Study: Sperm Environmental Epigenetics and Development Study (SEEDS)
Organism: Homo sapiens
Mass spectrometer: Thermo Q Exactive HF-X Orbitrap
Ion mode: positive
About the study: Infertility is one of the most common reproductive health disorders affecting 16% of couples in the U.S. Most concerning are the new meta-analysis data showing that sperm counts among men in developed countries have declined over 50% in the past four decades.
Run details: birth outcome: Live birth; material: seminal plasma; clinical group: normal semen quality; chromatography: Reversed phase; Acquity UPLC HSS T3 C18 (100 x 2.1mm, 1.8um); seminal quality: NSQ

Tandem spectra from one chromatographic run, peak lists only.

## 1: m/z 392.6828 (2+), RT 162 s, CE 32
70.0652 7
72.0809 15
83.0604 3
84.0446 4
88.0393 6
93.0450 3
102.0550 5
110.0715 100
111.0747 4
112.0870 8
115.0868 5
127.0869 4
142.0850 4
156.0770 62
187.1080 25
215.1035 4
239.1508 7
241.1297 6
249.0951 3
256.1760 3
267.1087 5
285.1188 3
312.1665 4
335.1694 31
335.6707 8
369.6796 6
370.1776 3
371.2045 4
383.6783 3
384.1704 3
392.6828 81
486.2671 4
500.2470 3
514.2626 3
601.2934 3
629.2895 5

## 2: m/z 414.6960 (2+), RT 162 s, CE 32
70.0288 9
72.0809 37
84.0445 67
84.0808 49
88.0399 12
101.0709 23
102.0551 26
110.0714 65
129.1024 100
130.0498 13
134.0448 18
141.0661 26
147.0768 11
156.0764 20
159.0767 27
187.0711 16
226.1069 21
239.1497 16
240.1350 32
262.1414 32
283.6161 13
284.0966 16
292.6213 12
337.1530 17
339.1340 17
339.6304 9
348.1387 19
350.1350 19
355.1607 24
372.1867 11
373.1727 18
390.1994 11
405.6496 46
406.1714 35
406.6744 29
546.2875 10

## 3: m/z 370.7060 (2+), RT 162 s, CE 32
83.0598 4
84.0440 4
84.0808 16
86.0965 38
87.0556 13
110.0714 100
111.0737 5
129.1024 27
132.1020 6
133.0600 4
138.0664 4
155.0930 19
156.0772 4
187.1070 4
208.1087 3
212.0970 8
221.1046 4
229.1210 7
246.1438 6
249.0980 16
266.1242 22
266.6331 3
296.1545 5
296.6487 9
305.1539 11
305.6543 10
314.1646 17
314.6641 6
347.7021 4
348.1966 8
353.1874 6
361.7015 4
362.1947 14
367.1726 4
370.7060 82
495.2680 6

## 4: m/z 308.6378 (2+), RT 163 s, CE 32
62.5139 11
70.0288 90
70.0653 100
72.0807 21
74.0231 12
79.5439 11
84.0443 23
84.0806 79
86.0962 19
88.0392 19
96.6184 10
110.0719 14
112.0883 12
116.0710 59
128.0703 19
129.1029 24
130.0867 66
141.0655 11
145.8166 9
210.1136 32
213.1260 20
218.8711 25
225.1242 31
236.8799 12
248.4709 10
251.6004 26
258.8657 17
273.1439 17
276.8714 10
291.1566 96
302.7975 11
369.1240 11
386.1990 20
387.1662 30
501.2109 31
502.1927 23

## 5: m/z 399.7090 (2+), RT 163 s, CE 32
72.0809 37
73.9706 5
84.0446 31
84.0806 24
86.0966 6
92.9224 5
101.0714 10
102.0545 9
110.0716 100
129.1022 35
130.0500 19
138.0667 7
139.0899 4
142.4135 4
147.0766 18
154.1925 4
156.0779 5
167.0917 7
184.0920 6
195.0880 14
196.3111 5
244.1316 6
258.1080 5
290.1600 10
302.8192 8
337.1521 6
355.1653 24
383.1474 6
390.6922 5
399.7078 79
523.7704 5

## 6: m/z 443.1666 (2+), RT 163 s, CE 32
84.0444 6
84.0811 7
102.0545 7
110.0714 3
124.0396 4
129.1027 4
141.0657 11
159.0762 11
187.0720 7
226.1030 12
226.5984 6
235.1087 4
247.1059 3
256.0981 2
260.6152 3
261.1074 3
274.6087 2
283.6165 15
284.1112 7
292.6227 11
293.1206 2
341.1230 3
348.1375 2
350.1345 21
350.6350 4
367.6423 4
376.6481 17
377.1458 6
385.6547 12
386.1529 4
403.6457 3
425.6493 4
434.1616 9
434.6577 5
443.1667 100
584.2333 4

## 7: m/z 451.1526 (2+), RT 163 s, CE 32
70.0288 14
72.0810 11
84.0447 32
84.0808 44
96.0444 11
102.0555 35
110.0719 11
124.0395 19
129.1025 34
141.0661 50
143.0578 12
159.0763 65
187.0716 56
262.1373 12
283.0943 8
291.6038 14
294.0563 10
349.1223 8
356.1143 9
358.1211 24
375.6311 11
376.1267 9
384.6349 32
391.6399 9
393.6451 10
399.1508 12
399.6433 14
406.6592 10
422.1170 8
433.1454 13
433.6373 8
436.0956 11
442.1476 33
442.6485 15
451.1531 100
564.1866 11

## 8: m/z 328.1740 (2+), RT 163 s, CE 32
60.3614 2
72.0814 3
84.0445 39
84.0810 19
86.0963 6
98.9836 5
102.0553 14
110.0716 48
127.0869 2
129.0676 3
129.1026 39
156.0772 70
157.0807 4
166.0713 4
167.0856 4
167.1193 2
195.0782 5
199.1332 3
207.8961 3
213.0875 4
216.7290 3
231.1004 3
240.1352 4
254.6474 4
269.1600 9
296.1649 6
310.1608 4
310.6553 7
319.0819 3
319.1690 100
319.6711 30
328.1720 7
397.2550 4
442.2234 3
454.2800 3
482.2648 6

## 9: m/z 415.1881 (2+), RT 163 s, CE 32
70.0290 10
72.0808 38
84.0445 58
84.0808 44
101.0708 14
102.0553 23
110.0718 13
124.0394 10
129.1024 100
134.0446 18
141.0659 24
159.0764 31
187.0712 18
226.1100 20
226.5985 9
239.1516 13
240.1365 25
262.1408 29
283.6170 21
284.1012 20
292.6208 22
337.1535 13
339.1331 13
339.6272 10
348.1378 20
350.1368 22
355.1610 20
373.1728 23
390.2005 9
396.6441 14
397.1600 9
397.6669 13
405.6505 54
406.1632 30
406.6736 28
415.1851 52

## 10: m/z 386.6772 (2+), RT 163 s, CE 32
72.0809 47
84.0444 29
84.0808 37
88.0392 6
101.0708 9
102.0550 4
129.1023 100
130.0863 8
134.0447 13
147.1121 6
150.0914 6
157.0965 6
167.1176 6
181.0605 11
193.0971 5
195.1150 7
213.1225 5
222.1231 9
226.1186 7
227.0648 6
239.1501 12
240.1346 32
258.1447 73
262.1398 24
278.1505 11
284.0877 7
306.1458 5
324.1552 33
337.1498 22
355.1606 35
356.1581 5
370.1619 18
372.1880 13
373.1720 31
383.1560 7
390.1985 12

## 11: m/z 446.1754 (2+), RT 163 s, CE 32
70.0651 8
72.0806 10
83.0599 5
84.0447 26
84.0810 11
88.0393 7
101.0707 6
102.0541 5
110.0715 63
129.0657 4
129.1021 7
130.0494 11
147.0763 7
159.0762 7
164.1183 8
209.0535 6
209.1402 13
237.1359 6
324.0801 14
324.1634 9
325.1515 5
379.6510 7
388.6536 5
410.6310 6
419.1381 10
419.6394 6
428.1463 5
435.2345 13
437.1620 9
441.2070 6
446.1740 100
568.2729 17
569.2692 5
683.2913 8
869.3481 15
870.3522 5

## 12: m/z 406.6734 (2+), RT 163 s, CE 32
72.0808 30
84.0445 54
84.0808 27
88.0387 6
101.0710 16
102.0552 40
110.0714 17
129.0660 5
129.1023 55
134.0445 10
156.0277 5
159.0762 5
181.0602 7
222.1230 5
227.0663 6
239.1502 14
240.1357 21
262.1403 13
267.0592 10
279.1412 7
324.1632 6
337.1500 9
342.1505 9
349.1608 7
355.1597 27
373.1769 13
383.1558 11
384.1715 5
397.6680 91
398.1694 32
406.6738 100
435.2306 12
546.2862 8
568.2637 9
772.3469 13
790.3568 6

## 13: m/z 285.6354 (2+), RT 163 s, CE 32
60.0558 10
70.0652 26
72.0807 4
84.0447 18
84.0804 3
85.0280 8
102.0548 7
110.0715 98
111.0748 5
112.0873 10
125.0233 5
129.1010 4
156.0771 50
157.1084 4
196.0947 6
199.1059 4
209.0461 10
221.1044 5
227.0564 3
227.1013 3
241.1299 13
249.0976 7
256.1080 3
258.1547 5
262.6322 10
267.1078 9
268.9778 10
269.1238 4
269.9767 3
276.6287 4
277.1263 4
285.6347 100
387.2002 18
388.1976 3
415.1958 17
433.2074 3

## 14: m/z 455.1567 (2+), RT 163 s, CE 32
70.0288 7
72.0811 11
82.6780 7
84.0442 24
84.0807 36
85.8629 6
88.0396 8
89.1347 6
94.6955 6
102.0556 10
110.0713 30
129.1019 22
141.0665 13
159.0770 18
342.6190 7
352.6123 8
354.1772 9
362.1161 12
379.1245 9
388.6302 10
401.1343 16
401.6231 8
405.1348 8
410.1308 30
410.6255 18
418.6294 10
419.1361 100
419.6352 35
428.1384 58
428.6393 23
437.1405 22
437.6418 11
446.1468 14
455.1553 23

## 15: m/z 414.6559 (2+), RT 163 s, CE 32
72.0810 24
84.0445 58
84.0808 38
101.0713 10
102.0549 24
110.0718 44
129.0690 14
129.1024 75
130.0500 10
141.0668 11
159.0754 14
226.1033 31
226.5962 17
240.1413 13
247.1090 10
260.6134 10
261.1079 11
262.1392 18
283.6173 29
284.1090 21
292.6217 32
327.1317 13
339.1338 28
339.6310 12
341.1299 10
348.1377 38
348.6394 12
350.1356 40
355.1572 14
357.1429 13
396.6457 17
397.1565 12
405.6505 100
406.1571 45
406.6730 20
414.6559 69

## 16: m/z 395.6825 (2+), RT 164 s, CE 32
70.0290 5
72.0809 68
84.0444 52
84.0807 29
88.0391 8
101.0710 14
102.0550 22
129.1023 100
130.1054 5
134.0452 22
139.0499 5
173.0561 5
181.0608 16
199.0715 8
210.0864 5
222.1216 6
226.1192 10
227.0671 14
239.1497 23
240.1342 33
256.0881 6
262.1390 37
284.0876 12
331.1560 7
337.1507 32
338.1499 6
355.1622 63
356.1631 7
372.1886 24
373.1730 48
374.1749 6
383.1567 15
390.1995 29
391.1966 6
489.2587 6
546.2909 6

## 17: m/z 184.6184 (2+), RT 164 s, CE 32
72.0809 3
148.0395 21
156.0773 4
166.0499 100
167.0534 9

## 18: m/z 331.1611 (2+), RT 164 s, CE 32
56.0497 7
70.0294 15
70.0652 21
72.0808 53
84.0445 72
102.0550 65
112.0867 18
115.0872 10
129.1022 32
130.0499 32
138.0919 8
148.0599 16
157.1092 15
173.0567 9
183.1130 100
184.1136 9
201.1238 8
211.1088 12
226.1203 12
239.1508 12
240.1375 12
241.0844 7
248.6310 8
267.1440 7
290.1506 8
304.1471 12
339.2134 7
367.2109 36
372.1915 7
373.1722 12
397.1840 31
415.1883 17
433.2036 19
468.2577 23
496.2535 33
497.2540 10

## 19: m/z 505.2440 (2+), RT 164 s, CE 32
84.0448 6
84.0807 4
101.0704 3
110.0720 16
114.0554 3
129.0654 3
129.1021 6
133.0597 2
141.0659 3
159.0768 19
176.0819 2
195.0858 3
197.1041 4
218.1492 3
221.1049 3
242.1151 3
249.0964 3
270.1095 7
284.6692 3
287.1358 2
403.7170 4
404.2120 7
412.7248 3
425.7354 4
431.2782 10
438.7223 5
447.7285 3
462.2281 2
474.2420 4
474.7371 4
483.2498 100
483.7510 46
505.2474 13
568.3316 9
696.3869 3

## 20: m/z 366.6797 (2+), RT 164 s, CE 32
70.0294 9
70.0653 15
72.0808 32
84.0444 30
84.0809 13
96.0445 11
101.0711 16
102.0549 41
116.0712 9
124.0396 21
129.1021 28
130.0868 11
141.0660 75
142.0712 4
145.0612 4
147.1125 19
159.0766 100
160.0795 4
170.0448 4
173.0555 5
187.0716 46
226.1218 6
239.1523 7
240.1345 9
244.1307 7
257.1599 17
258.1449 27
272.1252 8
275.1718 14
355.1635 8
357.6770 4
374.2350 4
431.2603 10
502.2317 4
546.2881 58
547.2908 13

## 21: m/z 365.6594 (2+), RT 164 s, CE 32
70.0289 43
70.0652 100
74.0237 7
84.0809 5
85.0283 11
87.0550 15
88.0395 10
102.0552 5
112.0871 8
115.0503 11
116.0706 81
138.0543 6
141.0657 10
157.0606 11
159.0762 14
184.0725 7
185.0495 16
185.0836 10
196.0608 8
230.0767 13
255.1098 7
272.1364 8
300.1077 7
308.6183 10
309.1189 5
365.6585 6
386.2074 10
484.2019 8
501.2366 25
502.2513 6
546.2930 12
581.1924 7
598.2224 10
599.2254 8
615.2642 11
616.2390 9

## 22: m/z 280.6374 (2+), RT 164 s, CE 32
56.0497 5
70.0653 4
73.0468 3
74.0602 3
84.0445 32
84.0808 3
100.0758 3
102.0550 4
104.1073 3
112.0867 3
116.0708 3
158.0933 4
175.1194 11
185.0927 4
208.1026 2
213.0861 2
221.0186 4
229.1171 2
258.6245 2
265.0200 10
266.9996 7
280.6372 8
283.0296 17
299.0618 100
304.1601 13
305.1653 2
415.1900 3
433.2050 16
434.2031 3
459.2085 2

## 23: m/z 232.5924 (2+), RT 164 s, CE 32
70.0289 13
72.0445 43
72.0808 19
74.0601 73
84.0808 9
85.0283 16
86.0964 18
88.0394 19
99.0441 8
100.0758 10
110.0713 54
118.0497 36
118.0860 31
127.0863 10
129.1025 11
129.1376 9
136.0765 10
144.1027 14
152.0710 15
156.0770 100
173.0837 26
183.9126 48
187.1081 36
198.0758 20
199.9439 12
201.9227 16
209.5906 14
213.9218 14
213.9608 10
217.9530 24
218.9462 16
273.1350 10
299.1151 8
301.1292 20
319.1394 32
345.1194 20

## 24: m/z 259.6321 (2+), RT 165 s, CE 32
60.0808 20
70.0648 24
72.0806 23
84.0447 41
84.0809 39
85.0285 100
88.0398 30
99.0438 16
100.0217 15
102.0555 13
112.0872 9
117.0543 11
127.0499 11
127.0859 26
129.1023 15
130.0496 21
142.0872 11
146.0276 58
147.1135 8
148.0602 22
152.0699 19
164.8985 19
169.0947 8
175.1055 9
183.9121 28
187.1076 70
201.0755 20
202.9124 14
213.0677 20
213.9230 22
227.9378 29
242.1132 17
286.1510 22
287.1395 14
304.1610 83
403.2256 14

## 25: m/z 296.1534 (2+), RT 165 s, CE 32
60.0447 6
73.0468 3
84.0445 14
84.0810 5
86.0964 9
102.0555 4
106.0500 20
129.1024 19
226.1188 4
244.1297 3
265.0200 11
266.9964 4
281.0510 36
283.0304 12
299.0616 100
337.1499 2
355.1622 4
440.2526 3
468.2457 5

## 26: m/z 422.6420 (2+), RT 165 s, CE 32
70.0285 19
74.0589 13
78.2987 13
84.0442 72
84.0810 63
88.0390 14
101.0711 15
102.0549 28
110.0710 100
129.1024 54
147.2567 14
179.8816 13
195.7511 13
203.1027 12
300.6061 18
335.1192 17
347.6127 18
397.8979 14
404.6303 28
405.1252 19
409.0848 17
413.6357 63
414.1383 20

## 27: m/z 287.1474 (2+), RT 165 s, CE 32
60.0447 33
69.0703 5
79.6411 4
80.3793 4
84.0444 54
84.0808 28
85.0287 12
86.0966 53
88.0396 11
106.0500 100
110.0718 9
129.1024 98
130.1055 4
132.5625 4
198.1251 6
209.0485 7
210.0502 12
219.1366 4
226.1191 20
244.1277 11
319.1422 8
337.1496 12
355.1636 23
440.2551 16
450.2389 7
468.2481 25

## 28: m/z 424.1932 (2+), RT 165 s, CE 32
72.0811 36
84.0445 32
84.0807 25
88.5865 7
89.7465 7
96.0442 10
101.0704 16
102.0552 39
124.0394 25
129.1021 73
134.0461 9
141.0663 82
159.0766 100
187.0714 65
226.1186 10
239.1497 25
240.1349 21
262.1402 31
355.1645 11
372.1883 10
373.1745 20
390.1974 18
546.2977 8
606.3922 8
661.3132 42
662.3309 11
687.8304 8

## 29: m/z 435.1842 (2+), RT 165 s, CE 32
70.0652 5
72.0809 99
73.0842 16
84.0441 11
84.0813 15
88.0390 6
102.0545 10
110.0717 43
111.0745 8
124.0388 7
129.1010 22
141.0659 21
159.0761 30
169.0956 7
187.0713 13
187.1074 7
253.0936 6
324.0775 6
342.1503 8
357.0675 9
393.2089 5
393.7140 7
426.1823 6
435.1850 100
543.2608 6
543.7574 15
544.2616 23
544.7603 7
550.2601 7
568.2695 6
592.7701 6
593.2687 6
601.2762 11
601.7786 43
602.2757 15
683.2937 9

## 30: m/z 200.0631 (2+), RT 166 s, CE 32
84.0443 3
85.0280 3
86.0966 11
98.0962 8
107.0490 3
116.0539 8
121.0467 4
125.0602 3
128.1072 5
129.0443 6
134.5526 3
138.0505 3
141.5596 4
142.5497 3
143.5576 5
144.0658 5
146.5528 3
147.0437 7
151.5553 12
153.0547 3
155.0123 4
155.5574 10
156.0488 8
160.5600 4
164.5627 100
165.0642 12
173.5682 41
174.0695 6
182.1182 3
183.9122 12
189.0178 3
201.9224 4
213.0909 4
240.1002 3
258.1107 3
310.1056 3

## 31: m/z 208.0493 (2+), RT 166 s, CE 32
55.9348 15
69.0699 16
72.9373 23
84.0445 100
88.0395 24
90.9476 17
104.9637 21
135.9460 15
142.0227 15
142.0467 20
149.5462 75
149.9617 14
154.0580 14
155.0341 35
157.9666 15
158.9857 24
161.9610 25
162.0444 18
163.5415 46
164.0392 16
164.5642 20
172.0513 14
172.5479 32
176.0431 17
176.5348 24
177.0387 73
177.5350 51
178.0396 50
185.0480 18
185.5377 37
186.0478 64
190.5305 47
199.0541 25
199.5336 29
225.0194 16
243.0308 27

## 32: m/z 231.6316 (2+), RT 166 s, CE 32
60.0448 26
70.0289 45
74.0239 10
74.0602 8
84.0449 21
84.0810 33
84.9603 10
86.0964 46
88.0397 11
106.0498 43
120.0659 46
129.1022 100
136.9042 14
140.0729 10
144.1017 14
164.8999 8
170.9140 15
173.0820 18
183.9128 75
185.9270 11
188.9249 20
198.1241 13
199.9449 25
201.9242 16
203.1295 10
203.9380 14
213.9197 29
213.9653 10
216.9176 9
217.9526 38
226.1184 14
242.1862 7
244.1313 18
248.9972 10
260.1982 10
347.2258 29

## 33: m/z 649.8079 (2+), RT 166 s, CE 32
110.0713 14
129.1028 2
158.0933 2
159.0764 3
169.0974 3
175.1196 2
187.0716 2
187.1087 3
215.1027 8
225.0984 2
253.0929 5
381.1376 4
392.7065 5
404.2277 4
478.7168 2
507.2447 2
515.2138 2
519.2470 2
532.3200 6
542.7591 12
543.2574 5
576.7527 2
577.2554 2
585.7599 6
586.2575 3
591.7499 2
600.2727 3
640.8020 7
641.3011 6
641.7938 2
647.3452 5
649.8080 100
656.3234 2
767.3237 2
784.4099 6
899.4412 2

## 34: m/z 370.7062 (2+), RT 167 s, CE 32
84.0441 3
84.0808 17
86.0965 38
87.0556 13
110.0714 100
111.0746 3
129.1024 28
132.1027 8
133.0607 3
138.0656 5
155.0936 17
166.0890 3
208.1075 3
212.0973 6
212.9968 5
221.1046 5
229.1185 5
246.1464 4
248.1151 4
249.0996 12
266.1240 22
296.1545 6
296.6470 11
305.1458 9
305.6507 7
314.1668 17
314.6653 3
327.0394 4
347.7069 4
348.1951 9
353.1885 7
361.7010 6
362.1990 10
367.1724 4
370.7060 84
495.2659 5

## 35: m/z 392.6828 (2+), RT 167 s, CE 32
70.0654 9
72.0806 9
83.0607 8
84.0447 9
84.0812 11
88.0393 6
102.0553 6
110.0716 99
129.1026 14
149.0239 11
150.0278 7
156.0770 44
187.1093 17
239.1507 6
241.1330 10
328.6610 5
335.1673 30
371.1985 5
374.1961 8
375.1808 7
392.6865 100
486.2617 6
518.7175 5

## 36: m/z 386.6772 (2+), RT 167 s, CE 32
55.0548 3
72.0809 52
83.0606 4
84.0445 21
84.0809 28
88.0397 10
101.0712 12
102.0554 4
129.1024 100
130.1055 5
134.0449 14
139.0515 4
139.0871 3
157.0977 4
181.0607 15
199.0720 6
209.0557 3
222.1236 8
226.1194 13
227.0667 15
239.1505 19
240.1339 28
245.1127 4
257.1617 4
262.1398 27
272.1248 3
319.1411 4
337.1505 49
338.1526 6
355.1611 29
372.1890 18
373.1722 38
374.1772 4
383.1566 8
390.1989 18
546.2838 3

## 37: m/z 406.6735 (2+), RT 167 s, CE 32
72.0811 16
84.0444 29
84.0811 15
88.0391 4
101.0711 14
102.0547 25
110.0723 5
129.1021 39
134.0442 6
156.0272 5
157.0984 4
181.0606 7
199.0723 11
227.0656 18
239.1506 13
240.1347 15
257.1621 5
262.1408 11
267.0580 5
279.1412 5
324.1651 9
325.1466 4
337.1475 13
342.1531 7
349.1632 5
355.1617 14
372.1881 4
373.1687 9
383.1570 8
397.6699 67
398.1670 28
406.6738 100
435.2350 13
568.2739 10
772.3419 10
790.3525 5

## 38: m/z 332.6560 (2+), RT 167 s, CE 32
70.0652 17
84.0443 6
84.0808 38
88.0392 8
110.0713 27
116.0339 3
127.0866 17
129.1024 57
134.0452 17
155.0819 13
166.0614 6
176.0819 17
188.0926 4
204.0772 3
221.1032 46
222.1059 4
223.0833 7
226.1559 10
231.0881 3
249.0981 48
250.1020 5
257.1343 5
262.1387 5
266.1379 21
266.6385 4
275.1418 12
275.6440 4
283.1754 6
306.1196 27
307.1248 3
320.1365 8
323.6533 9
324.1440 8
332.6559 100
359.1927 4
416.2138 15

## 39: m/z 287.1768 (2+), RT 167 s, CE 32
60.0560 2
70.0652 11
71.0492 3
84.0444 13
86.0964 13
102.0549 6
112.0871 7
115.0866 5
129.0659 2
154.0614 5
166.1136 6
172.0715 2
175.1188 8
181.0975 2
192.1054 4
193.1322 2
209.0914 4
213.1173 2
221.6299 10
222.1235 7
222.6573 8
225.6452 6
230.6349 64
231.1359 12
248.6474 8
249.1469 2
254.1584 2
257.6528 2
268.1389 2
269.1247 3
269.6582 3
271.1824 2
272.1729 2
278.1720 8
278.6659 6
287.1771 100

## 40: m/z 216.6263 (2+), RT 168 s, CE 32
56.9660 6
70.0655 7
74.0603 10
84.0449 10
84.0810 22
84.9599 10
88.0391 13
102.0559 12
112.0759 7
116.0708 34
127.0868 13
129.1025 24
144.9980 9
152.0723 16
155.5581 11
160.9181 10
164.5629 100
165.0655 12
169.2095 6
170.9141 33
173.5683 33
173.9868 7
174.9333 18
181.0623 17
185.0049 7
185.9034 10
186.9684 40
187.1094 9
188.9215 32
198.1132 7
198.9099 10
200.0637 18
200.5576 15
202.9648 58
203.0103 10
218.1499 26
